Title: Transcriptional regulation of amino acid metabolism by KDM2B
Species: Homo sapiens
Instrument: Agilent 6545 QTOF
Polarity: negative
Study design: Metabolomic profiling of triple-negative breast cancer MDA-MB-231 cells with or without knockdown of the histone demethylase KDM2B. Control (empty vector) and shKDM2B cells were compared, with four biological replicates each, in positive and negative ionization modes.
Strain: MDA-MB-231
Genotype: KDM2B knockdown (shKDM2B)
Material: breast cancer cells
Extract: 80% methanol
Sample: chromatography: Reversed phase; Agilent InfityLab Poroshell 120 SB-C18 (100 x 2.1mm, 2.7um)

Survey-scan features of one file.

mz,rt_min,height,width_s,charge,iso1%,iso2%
243.087,6.11,5.7e4,41,-,-,-
320.129,6.11,5.6e4,4,-,-,-
352.161,6.13,4.6e4,4,1,16,-
246.081,6.14,4.2e4,4,-,-,-
327.135,6.16,1.2e5,4,1,20,35
394.162,6.17,4.0e4,4,1,20,-
261.042,6.18,3.0e5,36,-,-,-
252.088,6.18,1.6e5,4,-,-,-
356.183,6.18,1.6e5,5,1,19,-
145.050,6.20,1.5e5,3,-,-,-
98.023,6.21,7.0e4,411,-,-,-
197.043,6.22,1.9e5,6,1,7,-
235.080,6.22,9.1e4,4,-,-,-
187.013,6.22,7.0e4,5,-,-,-
99.007,6.22,4.5e4,13,-,-,-
411.127,6.24,1.1e5,4,1,16,-
297.105,6.24,7.6e4,4,1,10,-
188.022,6.25,4.7e4,75,-,-,-
201.076,6.26,9.8e4,74,-,-,-
905.475,6.28,3.0e5,4,1,47,13
220.029,6.28,8.4e4,18,-,-,-
383.052,6.28,5.3e4,32,-,-,-
334.144,6.32,1.1e5,4,1,13,10
462.114,6.32,5.3e4,4,1,21,-
382.551,6.33,1.8e5,48,-,-,-
309.122,6.33,6.9e4,4,1,13,32
407.193,6.34,3.3e5,4,1,19,3
443.170,6.34,4.5e4,4,1,19,32
588.317,6.35,7.9e4,4,1,29,-
248.041,6.35,6.3e4,46,-,-,-
518.223,6.35,6.3e4,4,2,50,-
470.226,6.36,5.4e4,4,1,18,-
287.125,6.36,5.4e4,4,-,-,-
452.097,6.38,5.1e4,4,1,24,-
172.097,6.38,4.1e4,5,-,-,-
299.117,6.40,1.1e5,4,1,16,32
98.948,6.40,4.6e4,8,-,-,-
270.092,6.41,1.2e5,4,-,-,-
575.287,6.41,7.7e4,3,1,32,-
146.081,6.42,2.4e5,4,-,-,-
235.022,6.47,7.4e4,160,-,-,-
339.102,6.49,8.9e4,4,1,17,-
699.322,6.50,2.0e5,4,2,74,-
189.076,6.50,6.9e4,2,-,-,-
426.144,6.51,5.0e4,4,1,19,30
500.309,6.52,2.3e5,4,1,24,4
302.152,6.53,2.7e5,4,1,17,-
295.112,6.55,1.8e5,4,1,14,-
206.032,6.56,3.7e4,160,-,-,-
599.352,6.57,4.5e4,4,1,28,-
630.786,6.58,1.8e5,4,2,75,-
784.151,6.59,2.7e5,12,1,32,-
243.087,6.60,6.9e4,27,-,-,-
356.092,6.62,1.0e5,5,1,15,-
358.198,6.64,8.1e4,4,-,-,-
254.067,6.64,4.2e4,33,-,-,-
644.326,6.64,4.1e4,4,1,25,-
248.041,6.66,6.7e4,3,-,-,-
364.188,6.66,6.5e4,4,1,18,-
331.140,6.66,5.4e4,45,1,16,-
92.994,6.66,4.4e4,3,-,-,-
428.251,6.67,2.0e5,4,1,20,5
101.023,6.68,1.4e5,314,-,-,-
706.218,6.69,3.1e5,5,1,30,10
228.043,6.69,8.0e4,4,-,-,-
550.253,6.69,4.5e4,4,1,35,-
812.323,6.70,3.6e5,4,1,44,13
188.092,6.72,3.0e5,4,-,-,-
316.187,6.72,1.3e5,4,-,-,-
145.050,6.72,8.7e4,8,-,-,-
332.125,6.72,4.0e4,3,-,-,-
231.087,6.72,4.0e4,9,-,-,-
389.187,6.73,4.7e4,4,1,19,-
396.187,6.73,4.5e4,4,1,20,-
698.305,6.73,4.0e4,4,2,90,-
680.315,6.74,2.2e5,5,2,66,-
279.148,6.74,7.9e4,4,1,15,36
872.436,6.74,5.3e4,4,1,50,17
203.034,6.77,9.2e4,133,-,-,-
402.134,6.78,4.8e4,4,1,18,-
257.103,6.79,6.2e4,102,1,15,-
363.112,6.80,7.4e4,4,1,19,28
248.024,6.80,7.2e4,11,-,-,-
687.327,6.81,7.3e4,4,2,77,-
334.177,6.81,7.0e4,4,1,22,-
231.050,6.81,3.7e4,4,-,-,-
300.193,6.81,3.8e4,4,-,-,-
211.024,6.82,7.7e4,3,1,10,-
366.145,6.83,4.5e4,4,1,32,-
164.926,6.84,1.2e5,50,-,-,-
234.025,6.84,9.6e4,269,-,-,-
154.013,6.84,5.4e4,5,-,-,-
200.038,6.84,5.6e4,4,-,-,-
243.087,6.86,6.2e4,16,1,17,-
390.170,6.86,6.0e4,4,1,20,5
233.043,6.86,5.5e4,29,-,-,-
98.948,6.87,4.2e4,3,-,-,-
99.007,6.88,4.6e4,14,-,-,-
270.025,6.91,7.7e4,5,-,-,-
92.927,6.91,4.9e4,20,-,-,-
